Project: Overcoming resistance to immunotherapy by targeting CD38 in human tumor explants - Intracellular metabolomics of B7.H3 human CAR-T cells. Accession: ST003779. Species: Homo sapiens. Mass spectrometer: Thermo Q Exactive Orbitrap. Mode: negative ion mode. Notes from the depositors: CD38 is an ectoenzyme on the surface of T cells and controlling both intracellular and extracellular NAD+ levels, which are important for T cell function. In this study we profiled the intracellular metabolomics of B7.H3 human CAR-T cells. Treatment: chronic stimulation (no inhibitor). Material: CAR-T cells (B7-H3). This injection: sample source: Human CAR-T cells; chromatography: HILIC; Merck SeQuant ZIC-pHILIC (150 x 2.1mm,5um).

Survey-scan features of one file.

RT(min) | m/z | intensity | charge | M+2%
6.56 | 204.970 | 2.6e5 | - | -
6.56 | 242.078 | 2.2e5 | - | -
6.62 | 142.998 | 7.6e5 | - | -
6.66 | 236.004 | 4.7e5 | - | -
6.66 | 127.003 | 2.3e5 | - | -
6.74 | 99.006 | 5.8e5 | - | -
6.74 | 340.924 | 2.9e5 | - | -
6.74 | 255.018 | 1.8e5 | - | -
6.76 | 146.966 | 3.2e5 | - | -
6.76 | 173.001 | 2.8e5 | - | -
6.82 | 246.981 | 2.4e5 | - | -
6.86 | 194.991 | 2.5e5 | - | -
6.89 | 257.986 | 6.2e5 | - | -
6.89 | 129.038 | 5.9e5 | - | -
6.89 | 270.101 | 4.4e5 | - | -
6.89 | 181.009 | 2.8e5 | - | -
6.91 | 141.017 | 2.0e6 | 1 | -
6.93 | 201.025 | 6.5e5 | 1 | 13
6.93 | 231.978 | 3.3e5 | - | -
6.93 | 217.003 | 2.1e5 | - | -
6.93 | 305.023 | 1.9e5 | - | -
6.95 | 213.088 | 8.8e5 | 1 | -
6.95 | 213.012 | 4.6e5 | - | -
6.95 | 210.038 | 4.2e5 | - | -
6.95 | 285.072 | 2.8e5 | - | -
6.95 | 174.992 | 2.1e5 | - | -
6.97 | 279.059 | 1.7e6 | 1 | -
6.97 | 320.062 | 1.3e6 | - | -
6.97 | 302.051 | 9.0e5 | - | -
6.97 | 307.066 | 7.1e5 | - | -
6.97 | 324.033 | 6.9e5 | - | -
6.97 | 232.020 | 3.4e5 | - | -
6.97 | 405.103 | 2.0e5 | - | -
6.99 | 150.017 | 1.4e6 | - | -
6.99 | 243.062 | 9.9e5 | - | -
6.99 | 134.049 | 5.9e5 | - | -
6.99 | 227.067 | 4.1e5 | - | -
6.99 | 129.032 | 3.9e5 | - | -
6.99 | 369.007 | 3.8e5 | - | -
6.99 | 424.097 | 3.2e5 | - | -
